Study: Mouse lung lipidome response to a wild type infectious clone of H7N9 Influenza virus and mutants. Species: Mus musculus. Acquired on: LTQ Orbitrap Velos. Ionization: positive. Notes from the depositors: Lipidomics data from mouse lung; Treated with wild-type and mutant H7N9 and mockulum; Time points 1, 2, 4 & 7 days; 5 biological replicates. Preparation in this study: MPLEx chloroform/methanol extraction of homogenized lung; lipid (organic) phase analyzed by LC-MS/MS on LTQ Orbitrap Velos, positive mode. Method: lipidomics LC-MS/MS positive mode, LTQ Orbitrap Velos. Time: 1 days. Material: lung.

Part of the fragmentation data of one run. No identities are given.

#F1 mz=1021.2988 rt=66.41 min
333.101 / 6
610.371 / 35
627.087 / 13
632.498 / 9
660.784 / 20
752.453 / 21
756.178 / 25
771.664 / 11
811.130 / 30
814.756 / 17
818.795 / 12
826.027 / 25
838.917 / 16
896.125 / 30
898.691 / 15
923.083 / 31
939.944 / 19
952.302 / 19
962.859 / 19
979.141 / 28
981.046 / 13
1004.472 / 100

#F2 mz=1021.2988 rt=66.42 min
393.103 / 11
607.690 / 19
613.553 / 25
661.447 / 20
681.836 / 9
717.755 / 17
733.964 / 9
739.607 / 27
817.725 / 28
835.619 / 8
859.966 / 22
882.135 / 18
889.830 / 30
932.224 / 9
933.808 / 37
944.752 / 50
951.705 / 26
960.966 / 22
987.260 / 11
988.839 / 12
1003.132 / 100
1004.332 / 34

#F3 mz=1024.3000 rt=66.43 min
371.286 / 10
429.380 / 8
639.452 / 15
740.824 / 29
743.758 / 12
769.572 / 6
778.787 / 6
802.940 / 13
818.534 / 15
823.802 / 9
838.690 / 26
865.687 / 27
875.797 / 23
888.880 / 14
896.855 / 16
908.728 / 21
936.011 / 8
943.131 / 16
947.729 / 8
982.977 / 9
1006.036 / 100
1006.680 / 12

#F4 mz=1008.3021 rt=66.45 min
280.946 / 17
349.425 / 19
356.262 / 26
389.354 / 25
430.298 / 18
494.428 / 40
503.168 / 42
701.814 / 35
753.492 / 17
767.590 / 19
777.636 / 21
795.977 / 22
828.003 / 22
837.917 / 56
897.708 / 23
898.745 / 17
948.972 / 35
950.057 / 35
979.013 / 17
979.820 / 21
991.020 / 100
992.060 / 35

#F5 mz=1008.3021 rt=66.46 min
281.287 / 29
355.212 / 32
429.200 / 28
503.180 / 28
617.786 / 26
628.027 / 18
631.638 / 27
650.604 / 18
662.446 / 28
693.148 / 28
752.069 / 19
914.148 / 20
944.812 / 19
945.987 / 29
949.674 / 42
953.234 / 19
963.372 / 19
974.967 / 17
976.496 / 88
989.915 / 100
990.881 / 83
999.364 / 29

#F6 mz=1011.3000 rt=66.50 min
249.016 / 10
250.018 / 10
632.771 / 13
693.773 / 15
714.688 / 10
735.687 / 11
745.833 / 16
757.718 / 14
798.958 / 12
811.698 / 9
834.931 / 23
839.874 / 12
864.873 / 19
935.789 / 11
946.962 / 12
949.123 / 16
966.056 / 29
968.568 / 9
971.314 / 11
975.699 / 13
993.047 / 100
993.993 / 35

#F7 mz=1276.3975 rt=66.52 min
373.423 / 24
632.910 / 29
736.686 / 22
755.393 / 24
797.880 / 22
814.649 / 33
946.926 / 20
986.867 / 22
988.805 / 20
1057.039 / 26
1066.053 / 31
1137.251 / 26
1185.505 / 55
1197.839 / 46
1198.651 / 19
1200.447 / 100
1214.831 / 17
1218.513 / 22
1219.156 / 29
1224.077 / 30
1245.369 / 21
1259.275 / 48

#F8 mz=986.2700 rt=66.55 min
149.044 / 100
151.041 / 37
221.083 / 54
222.083 / 29
223.079 / 48
225.042 / 50
227.038 / 38
241.090 / 27
281.049 / 45
283.047 / 48
299.059 / 49
300.060 / 39
301.057 / 76
302.057 / 29
343.014 / 40
356.066 / 30
357.065 / 58
358.067 / 39
359.029 / 32
360.026 / 35
361.024 / 76
362.024 / 37

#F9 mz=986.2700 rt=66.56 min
281.026 / 55
282.018 / 50
283.032 / 88
283.996 / 40
343.002 / 42
344.017 / 25
355.081 / 28
356.146 / 26
357.101 / 55
358.036 / 29
359.072 / 27
429.102 / 32
430.112 / 45
431.089 / 100
432.071 / 81
433.097 / 78
434.081 / 35
505.138 / 61
506.144 / 67
507.139 / 93
508.148 / 34
969.246 / 41

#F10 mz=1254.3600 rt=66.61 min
907.125 / 1
980.356 / 1
981.344 / 2
982.499 / 2
983.420 / 2
1203.784 / 4
1204.568 / 12
1205.361 / 100

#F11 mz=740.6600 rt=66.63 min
437.442 / 23
438.422 / 58
439.438 / 64
440.444 / 42
441.446 / 35
465.468 / 9
466.453 / 26
467.459 / 25
468.420 / 3
551.599 / 3
552.576 / 2
553.609 / 3
577.625 / 3
578.626 / 16
579.629 / 36
599.687 / 3
605.679 / 6
606.655 / 35
607.644 / 100
681.555 / 4
722.828 / 4
723.717 / 24

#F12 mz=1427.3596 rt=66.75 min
444.333 / 7
577.679 / 15
848.038 / 10
849.542 / 12
851.360 / 100
851.995 / 17
905.888 / 8
1139.618 / 14
1368.184 / 15
1395.145 / 5
1399.116 / 6
1410.217 / 6
1419.436 / 18

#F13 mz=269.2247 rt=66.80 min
81.047 / 9
93.076 / 23
109.078 / 15
119.058 / 16
121.071 / 15
133.094 / 9
135.037 / 13
144.978 / 14
147.065 / 13
159.083 / 26
161.073 / 16
163.148 / 11
173.113 / 25
175.114 / 34
177.100 / 27
185.131 / 11
187.099 / 19
189.120 / 35
199.097 / 32
201.180 / 8
213.125 / 100
227.149 / 23

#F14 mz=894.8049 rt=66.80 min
93.070 / 3
95.085 / 7
105.069 / 2
109.101 / 3
121.100 / 5
123.116 / 2
124.999 / 4
135.116 / 3
161.131 / 2
184.072 / 100
274.213 / 2
319.223 / 2
321.240 / 4
577.516 / 4
579.526 / 2
597.479 / 4
598.491 / 3
599.491 / 4
612.497 / 3
613.478 / 4
620.528 / 2
639.493 / 5

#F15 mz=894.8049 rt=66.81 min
549.597 / 7
551.602 / 7
575.628 / 9
577.559 / 77
578.572 / 33
579.592 / 41
593.620 / 12
594.572 / 18
595.546 / 27
596.487 / 10
597.502 / 21
598.517 / 9
599.557 / 16
601.556 / 11
613.601 / 16
619.615 / 11
620.599 / 43
621.597 / 65
639.542 / 27
859.732 / 13
876.964 / 12
877.808 / 100

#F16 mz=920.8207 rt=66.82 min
339.250 / 9
573.643 / 11
575.561 / 26
577.679 / 79
578.741 / 10
591.642 / 14
592.683 / 10
593.588 / 40
603.580 / 67
605.679 / 23
618.757 / 17
619.605 / 100
620.587 / 12
621.662 / 17
637.659 / 9
639.617 / 9
835.822 / 36
838.710 / 19
857.970 / 24
875.913 / 12
902.968 / 20
903.881 / 13

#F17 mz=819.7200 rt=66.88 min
184.007 / 43
185.017 / 13
186.107 / 7
519.571 / 8
520.517 / 26
521.495 / 32
522.525 / 18
546.526 / 11
547.533 / 19
548.524 / 13
563.578 / 5
574.593 / 7
575.576 / 15
576.554 / 12
577.609 / 5
600.578 / 8
601.613 / 16
602.615 / 15
784.803 / 10
800.847 / 9
801.793 / 54
802.776 / 100

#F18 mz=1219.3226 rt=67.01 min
281.035 / 44
311.118 / 73
312.042 / 23
313.114 / 15
341.027 / 19
355.106 / 100
372.225 / 17
373.073 / 26
386.074 / 31
429.098 / 25
446.374 / 23
503.179 / 35
533.082 / 21
607.310 / 37
609.149 / 24
683.426 / 16
830.283 / 18
905.259 / 28
918.555 / 19
1187.275 / 23
1188.449 / 31
1202.195 / 54

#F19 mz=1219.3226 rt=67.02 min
281.097 / 78
311.017 / 100
341.151 / 27
355.049 / 51
356.231 / 60
371.191 / 26
385.171 / 47
429.131 / 71
430.172 / 26
445.173 / 22
446.132 / 23
460.206 / 30
503.166 / 29
607.355 / 42
608.306 / 23
681.341 / 28
829.286 / 19
830.369 / 27
904.443 / 21
1073.178 / 21
1187.466 / 21
1201.289 / 34

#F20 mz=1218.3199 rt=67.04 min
280.979 / 60
311.067 / 100
324.884 / 18
341.010 / 95
355.018 / 83
371.157 / 38
385.019 / 51
429.080 / 91
445.143 / 42
459.148 / 36
503.101 / 36
533.243 / 26
607.186 / 32
681.339 / 63
829.010 / 25
903.248 / 69
1158.346 / 23
1169.805 / 16
1185.379 / 34
1186.302 / 29
1200.078 / 28
1201.128 / 16

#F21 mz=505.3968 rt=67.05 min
221.112 / 7
223.095 / 9
235.224 / 6
281.056 / 41
282.125 / 23
283.016 / 53
343.007 / 9
375.015 / 7
401.193 / 6
405.403 / 9
416.110 / 7
417.190 / 28
431.409 / 10
441.656 / 6
445.328 / 15
447.311 / 17
460.425 / 26
469.514 / 9
470.470 / 6
486.458 / 10
487.528 / 100
488.421 / 26

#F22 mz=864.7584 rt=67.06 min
519.528 / 3
547.503 / 5
548.551 / 5
549.544 / 10
550.598 / 3
551.574 / 35
563.595 / 6
565.547 / 4
573.543 / 6
575.649 / 10
576.566 / 3
577.664 / 24
591.548 / 100
592.570 / 3
593.552 / 3
605.662 / 3
619.607 / 4
681.689 / 3
805.661 / 33
829.797 / 15
846.812 / 6
847.808 / 55

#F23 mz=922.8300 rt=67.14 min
575.594 / 22
577.615 / 69
578.600 / 9
579.652 / 30
593.591 / 8
594.659 / 13
595.593 / 6
603.617 / 32
605.648 / 30
619.713 / 7
620.622 / 14
621.612 / 23
624.607 / 5
638.576 / 6
639.598 / 15
640.585 / 33
641.601 / 7
642.572 / 8
837.776 / 100
838.380 / 4
859.988 / 19
904.958 / 19

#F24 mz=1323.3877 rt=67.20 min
99.871 / 6
114.953 / 5
134.970 / 7
163.061 / 7
223.060 / 7
225.038 / 9
237.078 / 100
237.782 / 6
238.080 / 17
239.077 / 8
312.217 / 6
342.266 / 6
347.230 / 6
432.090 / 5
457.848 / 7
470.980 / 6
481.435 / 6
684.998 / 7
753.485 / 7
1105.124 / 7
1298.368 / 21
1320.893 / 6

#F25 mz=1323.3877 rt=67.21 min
162.036 / 4
163.060 / 8
190.974 / 4
221.085 / 4
223.062 / 13
228.883 / 4
229.233 / 4
237.078 / 100
238.078 / 17
424.178 / 4
548.448 / 5
571.296 / 4
574.586 / 4
630.932 / 4
1116.106 / 4
1125.445 / 5
1244.003 / 5
1298.312 / 12
1304.799 / 5
1309.307 / 4

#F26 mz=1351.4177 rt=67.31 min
608.513 / 8
798.592 / 10
811.548 / 16
812.698 / 21
837.723 / 18
882.132 / 17
1045.064 / 18
1052.382 / 30
1053.318 / 15
1062.108 / 9
1078.164 / 6
1122.320 / 9
1217.834 / 7
1264.228 / 28
1275.398 / 100
1291.424 / 10
1293.286 / 6
1299.894 / 5
1333.955 / 37
1335.314 / 38

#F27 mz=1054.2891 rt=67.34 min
149.044 / 75
167.054 / 17
221.083 / 77
222.083 / 24
225.041 / 58
239.094 / 41
281.049 / 67
282.050 / 22
285.008 / 33
286.009 / 10
299.060 / 84
300.061 / 22
341.016 / 40
342.016 / 15
344.974 / 18
355.068 / 100
356.069 / 44
359.026 / 56
360.027 / 25
415.034 / 22
416.036 / 19
429.087 / 10

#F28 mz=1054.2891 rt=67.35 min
147.065 / 4
149.044 / 62
167.054 / 13
207.031 / 5
209.011 / 4
221.083 / 74
225.042 / 53
239.094 / 37
266.998 / 6
281.050 / 60
285.008 / 36
295.102 / 6
299.060 / 77
326.963 / 5
341.016 / 40
344.974 / 17
355.068 / 100
359.027 / 58
400.983 / 12
415.034 / 30
418.993 / 7
429.087 / 12

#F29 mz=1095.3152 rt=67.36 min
560.619 / 10
646.470 / 10
703.725 / 13
712.667 / 13
715.009 / 15
769.710 / 13
825.825 / 14
864.116 / 10
898.141 / 10
940.259 / 13
966.090 / 15
993.201 / 15
995.836 / 29
1009.229 / 13
1034.305 / 15
1036.036 / 17
1038.208 / 11
1048.642 / 11
1060.166 / 14
1060.991 / 9
1078.155 / 100
1079.158 / 16

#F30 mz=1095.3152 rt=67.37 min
363.359 / 10
401.416 / 10
660.740 / 10
733.714 / 10
795.463 / 17
838.127 / 20
863.957 / 23
936.737 / 16
966.125 / 11
994.922 / 11
1007.106 / 16
1010.737 / 16
1030.747 / 13
1035.408 / 18
1036.122 / 18
1038.156 / 24
1051.327 / 15
1059.226 / 15
1065.161 / 13
1077.175 / 94
1078.102 / 100
1079.296 / 15
